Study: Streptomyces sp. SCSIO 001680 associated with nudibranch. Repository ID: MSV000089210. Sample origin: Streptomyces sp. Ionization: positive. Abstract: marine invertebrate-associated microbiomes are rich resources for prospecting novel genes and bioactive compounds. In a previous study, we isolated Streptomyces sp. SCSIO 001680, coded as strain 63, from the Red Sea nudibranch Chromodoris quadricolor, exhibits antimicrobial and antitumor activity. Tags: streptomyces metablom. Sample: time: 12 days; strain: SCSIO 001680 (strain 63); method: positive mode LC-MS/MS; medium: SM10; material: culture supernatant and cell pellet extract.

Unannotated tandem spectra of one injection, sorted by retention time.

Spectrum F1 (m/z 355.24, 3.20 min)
m=86.15 h=22
m=126.16 h=118
m=136.18 h=40
m=148.17 h=72
m=152.16 h=35
m=164.16 h=216
m=176.16 h=90
m=178.17 h=335
m=180.15 h=103
m=194.16 h=48
m=249.19 h=171
m=251.21 h=210
m=254.17 h=44
m=323.21 h=63
m=355.24 h=1000

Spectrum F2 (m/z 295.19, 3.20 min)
m=84.17 h=39
m=128.14 h=200
m=138.15 h=136
m=180.15 h=136
m=295.19 h=1000

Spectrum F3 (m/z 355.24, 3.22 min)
m=86.15 h=18
m=122.17 h=24
m=126.16 h=107
m=136.17 h=32
m=148.17 h=53
m=164.16 h=222
m=178.17 h=317
m=180.15 h=92
m=194.16 h=33
m=207.19 h=24
m=249.19 h=137
m=251.21 h=203
m=323.21 h=66
m=355.24 h=1000

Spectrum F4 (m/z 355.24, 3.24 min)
m=84.17 h=28
m=108.16 h=27
m=126.16 h=143
m=148.17 h=75
m=164.16 h=283
m=178.17 h=409
m=180.15 h=112
m=249.19 h=201
m=251.21 h=254
m=254.17 h=41
m=323.22 h=61
m=355.24 h=1000

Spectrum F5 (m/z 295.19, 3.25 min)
m=84.17 h=44
m=128.14 h=211
m=138.15 h=208
m=295.19 h=1000

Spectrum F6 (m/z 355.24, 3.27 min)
m=84.17 h=25
m=123.15 h=27
m=126.16 h=120
m=136.18 h=49
m=148.17 h=50
m=164.16 h=214
m=178.17 h=354
m=180.15 h=110
m=232.17 h=26
m=249.19 h=161
m=251.21 h=204
m=254.17 h=39
m=323.22 h=69
m=355.24 h=1000

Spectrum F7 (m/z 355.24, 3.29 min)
m=84.17 h=31
m=122.17 h=30
m=126.16 h=131
m=136.18 h=51
m=148.17 h=70
m=150.15 h=47
m=164.16 h=246
m=178.17 h=387
m=180.15 h=95
m=194.16 h=53
m=232.17 h=25
m=249.19 h=151
m=251.21 h=219
m=282.20 h=30
m=323.21 h=63
m=355.24 h=1000

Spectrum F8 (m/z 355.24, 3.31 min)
m=126.16 h=146
m=134.16 h=38
m=138.15 h=61
m=148.17 h=52
m=152.16 h=32
m=164.16 h=236
m=166.17 h=67
m=176.16 h=84
m=178.17 h=407
m=180.15 h=119
m=194.16 h=40
m=198.15 h=30
m=249.19 h=184
m=251.21 h=262
m=254.17 h=45
m=323.21 h=61
m=355.24 h=1000

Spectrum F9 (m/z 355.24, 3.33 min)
m=120.15 h=34
m=126.16 h=140
m=136.17 h=47
m=148.17 h=56
m=164.16 h=239
m=166.17 h=88
m=176.16 h=93
m=178.17 h=448
m=180.15 h=125
m=194.16 h=51
m=232.17 h=31
m=249.19 h=194
m=251.21 h=243
m=323.22 h=73
m=355.24 h=1000

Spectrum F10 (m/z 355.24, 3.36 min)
m=84.17 h=30
m=126.16 h=153
m=136.18 h=53
m=148.17 h=72
m=164.16 h=276
m=166.18 h=53
m=178.17 h=419
m=180.15 h=135
m=194.16 h=41
m=232.17 h=25
m=249.19 h=161
m=251.21 h=274
m=254.17 h=50
m=323.21 h=90
m=355.24 h=1000

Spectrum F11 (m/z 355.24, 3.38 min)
m=84.17 h=27
m=122.17 h=31
m=126.16 h=126
m=138.15 h=54
m=148.17 h=60
m=164.16 h=238
m=166.18 h=65
m=176.16 h=102
m=178.17 h=490
m=180.15 h=125
m=194.16 h=44
m=207.19 h=28
m=249.19 h=150
m=251.21 h=236
m=254.17 h=43
m=282.20 h=23
m=323.21 h=82
m=355.24 h=1000

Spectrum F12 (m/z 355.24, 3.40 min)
m=84.17 h=32
m=126.16 h=113
m=136.18 h=39
m=148.17 h=70
m=152.16 h=33
m=164.16 h=264
m=166.17 h=53
m=176.16 h=100
m=178.17 h=439
m=180.15 h=118
m=182.17 h=81
m=194.16 h=36
m=233.20 h=32
m=249.19 h=133
m=251.21 h=277
m=254.17 h=49
m=323.22 h=102
m=355.24 h=1000

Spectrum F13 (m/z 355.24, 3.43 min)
m=84.17 h=27
m=126.16 h=104
m=134.16 h=45
m=136.18 h=45
m=148.17 h=63
m=152.16 h=28
m=164.16 h=263
m=166.17 h=69
m=176.16 h=87
m=178.17 h=478
m=180.15 h=131
m=182.16 h=94
m=233.20 h=26
m=249.19 h=142
m=251.20 h=287
m=282.19 h=19
m=323.22 h=93
m=355.24 h=1000

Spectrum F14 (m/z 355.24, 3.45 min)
m=84.17 h=25
m=126.16 h=103
m=134.16 h=41
m=136.18 h=62
m=148.17 h=64
m=152.16 h=30
m=164.16 h=265
m=166.17 h=64
m=178.17 h=475
m=180.15 h=132
m=182.16 h=78
m=194.16 h=30
m=249.19 h=134
m=251.21 h=304
m=254.17 h=45
m=282.20 h=26
m=323.22 h=97
m=355.24 h=1000

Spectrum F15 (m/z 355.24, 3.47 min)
m=86.15 h=24
m=122.17 h=22
m=126.16 h=123
m=134.16 h=44
m=136.18 h=53
m=148.17 h=53
m=164.16 h=240
m=166.17 h=69
m=176.16 h=78
m=178.17 h=497
m=180.15 h=128
m=182.16 h=69
m=232.17 h=28
m=249.19 h=118
m=251.21 h=318
m=254.17 h=46
m=323.22 h=95
m=355.24 h=1000

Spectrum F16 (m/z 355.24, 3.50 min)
m=84.17 h=28
m=120.15 h=24
m=126.16 h=110
m=136.18 h=54
m=148.17 h=49
m=160.17 h=28
m=164.16 h=253
m=166.17 h=60
m=176.16 h=70
m=178.17 h=487
m=180.15 h=130
m=233.20 h=30
m=249.19 h=124
m=251.21 h=324
m=282.19 h=26
m=323.22 h=101
m=355.24 h=1000

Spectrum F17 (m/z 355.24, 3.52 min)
m=84.17 h=31
m=124.14 h=47
m=126.16 h=108
m=134.16 h=49
m=136.18 h=55
m=148.17 h=49
m=164.16 h=257
m=166.17 h=66
m=176.16 h=84
m=178.17 h=480
m=180.15 h=135
m=182.16 h=90
m=194.16 h=24
m=249.19 h=125
m=251.21 h=347
m=254.17 h=49
m=323.21 h=92
m=355.24 h=1000

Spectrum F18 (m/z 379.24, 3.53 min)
m=83.14 h=48
m=154.14 h=354
m=242.17 h=1000
m=379.23 h=178

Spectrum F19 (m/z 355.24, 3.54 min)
m=86.15 h=22
m=120.15 h=34
m=124.14 h=40
m=126.16 h=111
m=136.18 h=63
m=148.17 h=55
m=164.16 h=273
m=166.17 h=54
m=176.16 h=74
m=178.17 h=496
m=180.15 h=139
m=194.16 h=25
m=207.19 h=23
m=233.20 h=21
m=249.19 h=157
m=251.21 h=271
m=323.22 h=107
m=355.24 h=1000

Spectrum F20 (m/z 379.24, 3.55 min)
m=83.14 h=35
m=154.14 h=322
m=242.17 h=1000
m=379.24 h=177

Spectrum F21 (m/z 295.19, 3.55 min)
m=84.17 h=45
m=100.16 h=57
m=128.14 h=202
m=138.15 h=146
m=180.15 h=118
m=295.19 h=1000

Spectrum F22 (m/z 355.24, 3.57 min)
m=84.17 h=29
m=122.17 h=26
m=126.16 h=116
m=134.16 h=46
m=136.17 h=48
m=148.17 h=57
m=152.16 h=38
m=164.16 h=271
m=166.17 h=57
m=176.16 h=78
m=178.17 h=454
m=180.15 h=152
m=233.20 h=28
m=249.19 h=144
m=251.21 h=317
m=254.17 h=52
m=323.22 h=86
m=355.24 h=1000

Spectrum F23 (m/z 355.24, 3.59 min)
m=84.17 h=26
m=120.15 h=22
m=126.16 h=90
m=134.16 h=44
m=136.18 h=41
m=148.17 h=57
m=152.17 h=28
m=164.16 h=272
m=166.17 h=51
m=178.17 h=408
m=180.15 h=109
m=182.16 h=69
m=194.16 h=34
m=232.17 h=28
m=249.19 h=146
m=251.21 h=268
m=323.21 h=91
m=355.24 h=1000

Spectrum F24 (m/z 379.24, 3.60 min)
m=83.14 h=39
m=138.15 h=250
m=154.14 h=375
m=242.17 h=1000
m=379.24 h=222

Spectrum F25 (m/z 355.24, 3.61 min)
m=84.17 h=35
m=122.16 h=27
m=126.16 h=151
m=134.16 h=45
m=136.17 h=63
m=148.17 h=66
m=152.16 h=34
m=164.16 h=272
m=176.16 h=96
m=178.17 h=427
m=180.15 h=138
m=194.16 h=37
m=233.20 h=29
m=249.19 h=148
m=251.21 h=249
m=254.17 h=46
m=323.21 h=89
m=355.24 h=1000

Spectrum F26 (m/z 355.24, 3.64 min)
m=86.15 h=31
m=126.16 h=133
m=134.16 h=41
m=136.18 h=41
m=148.17 h=58
m=150.15 h=59
m=164.16 h=268
m=178.17 h=315
m=180.15 h=105
m=194.16 h=48
m=249.19 h=188
m=251.21 h=205
m=323.22 h=48
m=355.24 h=1000

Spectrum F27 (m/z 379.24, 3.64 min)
m=83.14 h=37
m=138.15 h=269
m=154.14 h=408
m=210.15 h=224
m=242.17 h=1000
m=379.24 h=163

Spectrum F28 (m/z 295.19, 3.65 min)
m=84.17 h=31
m=100.16 h=48
m=128.14 h=208
m=138.15 h=156
m=180.15 h=116
m=295.19 h=1000

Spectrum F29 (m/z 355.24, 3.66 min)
m=84.17 h=36
m=126.16 h=126
m=136.18 h=63
m=148.17 h=79
m=164.16 h=271
m=178.17 h=344
m=180.15 h=107
m=194.16 h=54
m=198.16 h=39
m=249.19 h=226
m=251.21 h=177
m=355.24 h=1000

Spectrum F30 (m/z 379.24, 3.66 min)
m=83.14 h=60
m=124.14 h=35
m=154.14 h=349
m=210.15 h=218
m=242.17 h=1000
m=379.24 h=203

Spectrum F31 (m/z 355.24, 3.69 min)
m=126.16 h=91
m=148.17 h=49
m=164.16 h=231
m=178.17 h=230
m=180.15 h=57
m=194.16 h=72
m=249.19 h=179
m=251.20 h=144
m=282.20 h=61
m=355.24 h=1000

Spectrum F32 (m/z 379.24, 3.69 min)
m=83.14 h=41
m=124.15 h=32
m=138.15 h=239
m=154.14 h=344
m=210.15 h=198
m=242.17 h=1000
m=379.24 h=144

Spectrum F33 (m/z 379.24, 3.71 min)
m=83.14 h=51
m=124.15 h=35
m=138.15 h=252
m=154.14 h=355
m=210.15 h=212
m=242.17 h=1000
m=379.24 h=150

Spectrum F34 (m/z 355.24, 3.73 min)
m=126.16 h=107
m=148.17 h=54
m=164.16 h=211
m=178.17 h=186
m=249.19 h=175
m=355.24 h=1000

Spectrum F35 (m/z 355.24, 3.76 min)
m=123.15 h=25
m=126.16 h=105
m=148.17 h=78
m=164.16 h=238
m=178.17 h=181
m=180.15 h=81
m=190.17 h=34
m=194.16 h=57
m=249.19 h=192
m=251.21 h=70
m=355.24 h=1000

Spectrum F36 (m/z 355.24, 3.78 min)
m=123.15 h=40
m=126.16 h=126
m=148.17 h=69
m=164.16 h=274
m=178.17 h=225
m=180.15 h=62
m=194.16 h=68
m=249.19 h=209
m=251.21 h=124
m=355.24 h=1000

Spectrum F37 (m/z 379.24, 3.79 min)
m=83.14 h=35
m=154.14 h=374
m=242.17 h=1000
m=379.23 h=199

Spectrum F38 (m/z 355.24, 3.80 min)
m=86.15 h=42
m=123.15 h=31
m=126.16 h=165
m=148.17 h=61
m=164.16 h=302
m=176.16 h=84
m=178.17 h=202
m=180.15 h=53
m=182.17 h=36
m=194.16 h=65
m=198.15 h=32
m=249.19 h=256
m=251.21 h=114
m=355.24 h=1000

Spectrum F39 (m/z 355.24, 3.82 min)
m=86.15 h=31
m=123.15 h=33
m=126.16 h=105
m=148.17 h=57
m=164.16 h=258
m=178.17 h=194
m=180.15 h=75
m=194.16 h=56
m=249.19 h=207
m=251.21 h=103
m=282.20 h=38
m=355.24 h=1000

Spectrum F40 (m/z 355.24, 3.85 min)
m=86.15 h=29
m=123.15 h=28
m=126.16 h=138
m=134.16 h=30
m=150.15 h=77
m=164.16 h=319
m=176.16 h=146
m=178.17 h=206
m=180.15 h=101
m=194.16 h=74
m=249.19 h=236
m=251.20 h=92
m=282.19 h=54
m=355.24 h=1000

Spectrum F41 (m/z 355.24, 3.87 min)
m=84.17 h=21
m=123.15 h=36
m=126.16 h=146
m=134.16 h=38
m=138.15 h=35
m=148.17 h=66
m=164.16 h=282
m=176.16 h=118
m=178.17 h=204
m=180.15 h=70
m=194.16 h=68
m=196.18 h=34
m=249.19 h=229
m=251.21 h=91
m=282.20 h=56
m=355.24 h=1000

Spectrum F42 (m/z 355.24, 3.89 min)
m=86.15 h=25
m=123.15 h=60
m=126.16 h=117
m=138.15 h=37
m=150.15 h=66
m=151.15 h=26
m=164.16 h=288
m=166.17 h=77
m=176.16 h=121
m=178.17 h=174
m=180.15 h=76
m=190.17 h=30
m=194.16 h=74
m=198.16 h=39
m=249.19 h=238
m=251.21 h=85
m=282.20 h=47
m=355.24 h=1000

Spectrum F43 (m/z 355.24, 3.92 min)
m=86.15 h=35
m=126.16 h=150
m=150.15 h=63
m=164.16 h=239
m=176.16 h=124
m=178.17 h=164
m=180.15 h=77
m=194.16 h=70
m=198.16 h=41
m=207.19 h=25
m=231.18 h=37
m=249.19 h=213
m=251.21 h=96
m=355.24 h=1000

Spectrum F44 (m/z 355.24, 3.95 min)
m=84.17 h=25
m=122.17 h=32
m=126.16 h=121
m=134.16 h=21
m=138.15 h=40
m=148.17 h=72
m=164.16 h=250
m=176.16 h=116
m=178.17 h=164
m=180.15 h=71
m=194.16 h=65
m=198.15 h=42
m=249.19 h=203
m=251.21 h=92
m=282.20 h=41
m=355.24 h=1000

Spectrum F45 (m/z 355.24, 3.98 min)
m=86.15 h=25
m=122.17 h=28
m=126.16 h=120
m=138.15 h=40
m=150.15 h=62
m=151.13 h=38
m=152.17 h=26
m=164.16 h=308
m=176.16 h=137
m=178.17 h=173
m=180.15 h=73
m=194.16 h=78
m=198.16 h=41
m=231.18 h=24
m=249.19 h=223
m=251.21 h=82
m=282.19 h=41
m=355.24 h=1000

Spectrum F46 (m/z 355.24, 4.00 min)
m=123.15 h=36
m=126.16 h=143
m=134.16 h=30
m=138.15 h=40
m=150.15 h=69
m=151.13 h=34
m=164.16 h=272
m=176.16 h=116
m=178.17 h=166
m=180.15 h=78
m=194.16 h=74
m=198.16 h=38
m=207.19 h=25
m=231.18 h=27
m=249.19 h=235
m=251.21 h=101
m=282.19 h=55
m=355.24 h=1000

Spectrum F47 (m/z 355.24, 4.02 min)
m=86.15 h=23
m=122.17 h=34
m=126.16 h=115
m=134.16 h=32
m=138.15 h=30
m=150.15 h=68
m=164.16 h=261
m=176.16 h=141
m=178.17 h=170
m=180.15 h=73
m=190.17 h=26
m=194.16 h=54
m=198.15 h=44
m=249.19 h=228
m=251.21 h=92
m=282.20 h=41
m=337.23 h=67
m=355.24 h=1000

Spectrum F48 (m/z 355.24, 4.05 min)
m=86.15 h=36
m=123.15 h=34
m=126.16 h=117
m=138.15 h=42
m=148.17 h=50
m=150.15 h=58
m=164.16 h=276
m=166.17 h=55
m=176.16 h=129
m=178.17 h=178
m=180.15 h=77
m=194.16 h=74
m=198.15 h=42
m=249.19 h=218
m=251.21 h=69
m=282.20 h=54
m=337.23 h=73
m=355.24 h=1000

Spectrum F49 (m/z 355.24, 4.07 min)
m=123.15 h=34
m=126.16 h=110
m=134.16 h=33
m=138.15 h=37
m=150.15 h=72
m=164.16 h=281
m=166.18 h=69
m=176.16 h=107
m=178.17 h=163
m=180.15 h=71
m=194.16 h=73
m=198.16 h=53
m=231.18 h=33
m=249.19 h=212
m=251.21 h=82
m=282.20 h=51
m=337.23 h=66
m=355.24 h=1000

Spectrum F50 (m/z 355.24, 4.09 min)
m=123.15 h=35
m=126.16 h=156
m=138.15 h=41
m=150.15 h=80
m=164.16 h=292
m=166.18 h=80
m=176.16 h=118
m=178.17 h=182
m=180.15 h=93
m=190.17 h=35
m=194.16 h=72
m=198.15 h=39
m=231.18 h=38
m=249.19 h=225
m=251.21 h=70
m=282.19 h=46
m=337.23 h=74
m=355.24 h=1000

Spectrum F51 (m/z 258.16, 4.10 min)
m=70.17 h=628
m=87.13 h=51
m=97.13 h=96
m=110.14 h=270
m=124.14 h=162
m=126.16 h=274
m=142.15 h=483
m=152.13 h=56
m=166.14 h=132
m=226.14 h=466
m=240.16 h=503
m=258.16 h=1000

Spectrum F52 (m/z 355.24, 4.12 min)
m=86.15 h=30
m=123.15 h=38
m=126.16 h=127
m=138.15 h=36
m=150.15 h=67
m=164.16 h=265
m=166.17 h=64
m=176.16 h=135
m=178.17 h=177
m=180.15 h=82
m=190.17 h=38
m=194.16 h=71
m=198.16 h=34
m=249.19 h=238
m=251.21 h=85
m=282.20 h=50
m=337.23 h=76
m=355.24 h=1000

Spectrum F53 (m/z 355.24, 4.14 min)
m=123.15 h=35
m=126.16 h=124
m=138.15 h=44
m=150.15 h=66
m=164.16 h=281
m=166.18 h=66
m=176.16 h=140
m=178.17 h=170
m=180.15 h=72
m=194.16 h=68
m=198.16 h=45
m=231.18 h=29
m=238.13 h=37
m=249.19 h=230
m=251.21 h=84
m=282.20 h=43
m=337.23 h=76
m=355.24 h=1000

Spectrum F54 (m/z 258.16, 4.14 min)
m=70.17 h=574
m=87.13 h=60
m=97.13 h=83
m=110.14 h=230
m=124.14 h=143
m=126.16 h=191
m=142.15 h=467
m=152.13 h=48
m=166.14 h=120
m=226.14 h=550
m=240.16 h=548
m=258.16 h=1000

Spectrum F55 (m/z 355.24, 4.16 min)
m=123.15 h=36
m=126.16 h=129
m=138.15 h=40
m=148.17 h=62
m=164.16 h=253
m=166.17 h=62
m=176.16 h=121
m=178.17 h=177
m=180.15 h=85
m=194.16 h=67
m=198.15 h=47
m=231.18 h=33
m=238.13 h=49
m=249.19 h=245
m=251.21 h=83
m=282.19 h=52
m=337.23 h=71
m=355.24 h=1000

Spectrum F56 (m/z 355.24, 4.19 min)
m=126.16 h=122
m=138.15 h=36
m=150.15 h=49
m=164.16 h=257
m=166.18 h=66
m=176.16 h=126
m=178.17 h=159
m=180.15 h=71
m=192.18 h=41
m=194.16 h=75
m=198.15 h=40
m=238.13 h=88
m=249.19 h=216
m=251.21 h=95
m=265.22 h=33
m=282.19 h=43
m=337.23 h=69
m=355.24 h=1000

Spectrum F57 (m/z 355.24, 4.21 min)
m=123.15 h=32
m=126.16 h=142
m=148.17 h=67
m=150.15 h=63
m=164.16 h=247
m=166.17 h=61
m=176.16 h=116
m=178.17 h=148
m=180.15 h=83
m=192.18 h=44
m=194.16 h=57
m=198.15 h=48
m=238.13 h=119
m=249.19 h=220
m=251.21 h=67
m=282.20 h=50
m=337.23 h=73
m=355.24 h=1000

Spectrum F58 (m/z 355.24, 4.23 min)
m=123.15 h=32
m=126.16 h=128
m=134.16 h=32
m=138.15 h=54
m=148.17 h=75
m=164.16 h=284
m=166.17 h=69
m=176.16 h=116
m=178.17 h=152
m=180.15 h=84
m=182.17 h=33
m=194.16 h=79
m=198.16 h=35
m=249.19 h=240
m=251.21 h=67
m=282.20 h=51
m=337.23 h=72
m=355.24 h=1000

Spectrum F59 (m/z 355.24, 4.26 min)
m=123.15 h=32
m=126.16 h=169
m=138.15 h=42
m=148.17 h=75
m=164.16 h=281
m=166.17 h=68
m=176.16 h=135
m=178.17 h=209
m=180.15 h=98
m=190.17 h=37
m=194.16 h=82
m=198.16 h=40
m=231.18 h=37
m=249.19 h=254
m=251.21 h=88
m=282.19 h=49
m=337.23 h=62
m=355.24 h=1000

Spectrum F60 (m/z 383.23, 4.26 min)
m=84.17 h=45
m=126.16 h=160
m=148.17 h=135
m=164.16 h=222
m=178.17 h=236
m=251.21 h=183
m=383.23 h=1000

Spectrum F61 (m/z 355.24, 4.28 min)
m=122.17 h=30
m=126.16 h=153
m=138.15 h=48
m=148.17 h=71
m=150.15 h=58
m=164.16 h=257
m=166.17 h=67
m=176.16 h=128
m=178.17 h=172
m=180.15 h=99
m=194.16 h=66
m=198.16 h=47
m=249.19 h=217
m=251.21 h=87
m=267.20 h=29
m=282.19 h=52
m=337.23 h=69
m=355.24 h=1000

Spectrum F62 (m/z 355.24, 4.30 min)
m=86.15 h=35
m=126.16 h=145
m=134.16 h=35
m=138.15 h=32
m=148.17 h=67
m=164.16 h=273
m=166.17 h=62
m=176.16 h=116
m=178.17 h=178
m=180.15 h=97
m=194.16 h=71
m=231.18 h=32
m=249.19 h=199
m=251.21 h=98
m=265.22 h=34
m=282.19 h=46
m=337.23 h=70
m=355.24 h=1000

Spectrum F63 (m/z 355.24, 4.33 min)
m=86.15 h=33
m=123.15 h=36
m=126.16 h=147
m=134.16 h=35
m=138.15 h=42
m=148.17 h=64
m=164.16 h=251
m=166.17 h=58
m=176.16 h=128
m=178.17 h=177
m=180.15 h=101
m=194.16 h=61
m=196.18 h=45
m=249.19 h=184
m=251.21 h=84
m=282.20 h=52
m=337.23 h=70
m=355.24 h=1000

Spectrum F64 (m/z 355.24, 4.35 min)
m=123.15 h=39
m=126.16 h=150
m=138.15 h=43
m=148.17 h=60
m=151.13 h=46
m=152.16 h=38
m=164.16 h=247
m=166.17 h=61
m=176.16 h=107
m=178.17 h=188
m=180.15 h=78
m=194.16 h=59
m=196.18 h=44
m=249.19 h=181
m=251.21 h=87
m=282.20 h=49
m=337.23 h=71
m=355.24 h=1000

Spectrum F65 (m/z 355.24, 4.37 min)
m=126.16 h=129
m=134.16 h=32
m=148.17 h=65
m=150.15 h=61
m=164.16 h=258
m=166.18 h=72
m=176.16 h=122
m=178.17 h=186
m=180.15 h=84
m=182.16 h=39
m=194.16 h=64
m=196.18 h=44
m=249.19 h=203
m=251.21 h=83
m=265.22 h=31
m=282.20 h=56
m=337.23 h=68
m=355.24 h=1000

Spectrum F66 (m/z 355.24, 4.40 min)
m=84.17 h=25
m=123.15 h=28
m=126.16 h=126
m=134.16 h=21
m=148.17 h=69
m=164.16 h=212
m=166.18 h=50
m=176.16 h=96
m=178.17 h=159
m=180.15 h=60
m=194.16 h=52
m=198.15 h=35
m=249.19 h=163
m=251.21 h=76
m=265.22 h=28
m=282.19 h=33
m=337.23 h=85
m=355.24 h=1000

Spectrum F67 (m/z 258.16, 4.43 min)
m=70.17 h=897
m=87.13 h=93
m=111.12 h=130
m=124.14 h=71
m=126.16 h=197
m=142.15 h=269
m=226.14 h=318
m=240.16 h=42
m=258.16 h=1000

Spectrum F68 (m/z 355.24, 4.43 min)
m=86.15 h=21
m=122.17 h=25
m=126.16 h=115
m=134.16 h=19
m=148.17 h=66
m=164.16 h=124
m=166.18 h=37
m=178.17 h=186
m=192.18 h=48
m=196.18 h=62
m=249.19 h=119
m=251.21 h=97
m=265.22 h=50
m=282.19 h=40
m=337.23 h=72
m=355.24 h=1000

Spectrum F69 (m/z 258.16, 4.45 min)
m=70.17 h=865
m=87.13 h=99
m=97.14 h=40
m=111.12 h=142
m=124.14 h=77
m=126.16 h=210
m=142.15 h=273
m=226.14 h=334
m=258.16 h=1000

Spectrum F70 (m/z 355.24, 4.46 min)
m=70.17 h=17
m=100.16 h=21
m=126.16 h=124
m=134.16 h=31
m=148.17 h=48
m=164.16 h=122
m=166.18 h=46
m=176.15 h=56
m=178.17 h=173
m=180.15 h=81
m=192.18 h=76
m=196.18 h=66
m=249.19 h=94
m=251.21 h=68
m=265.22 h=69
m=282.20 h=38
m=337.23 h=65
m=355.24 h=1000

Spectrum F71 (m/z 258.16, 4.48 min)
m=70.17 h=872
m=87.13 h=88
m=111.12 h=149
m=126.16 h=199
m=142.15 h=257
m=156.16 h=32
m=226.14 h=303
m=258.16 h=1000

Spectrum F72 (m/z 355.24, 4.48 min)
m=84.17 h=39
m=126.16 h=165
m=148.17 h=73
m=152.16 h=50
m=164.16 h=105
m=166.17 h=63
m=176.16 h=55
m=178.17 h=167
m=180.15 h=86
m=182.16 h=56
m=192.18 h=103
m=196.18 h=110
m=249.19 h=85
m=251.21 h=102
m=265.22 h=72
m=282.19 h=51
m=337.23 h=69
m=355.24 h=1000

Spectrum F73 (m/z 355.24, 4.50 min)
m=84.17 h=32
m=126.16 h=116
m=134.16 h=40
m=148.17 h=45
m=152.16 h=40
m=164.16 h=86
m=166.17 h=58
m=178.17 h=170
m=180.15 h=78
m=192.18 h=67
m=196.18 h=105
m=249.19 h=83
m=251.21 h=98
m=265.22 h=68
m=337.23 h=83
m=355.24 h=1000

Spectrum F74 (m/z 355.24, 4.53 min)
m=84.17 h=28
m=126.16 h=137
m=148.17 h=51
m=152.16 h=37
m=164.16 h=68
m=166.17 h=45
m=178.17 h=146
m=180.15 h=61
m=190.17 h=72
m=196.18 h=120
m=233.20 h=21
m=249.19 h=75
m=251.21 h=80
m=265.22 h=78
m=272.17 h=47
m=282.19 h=40
m=337.23 h=85
m=355.24 h=1000
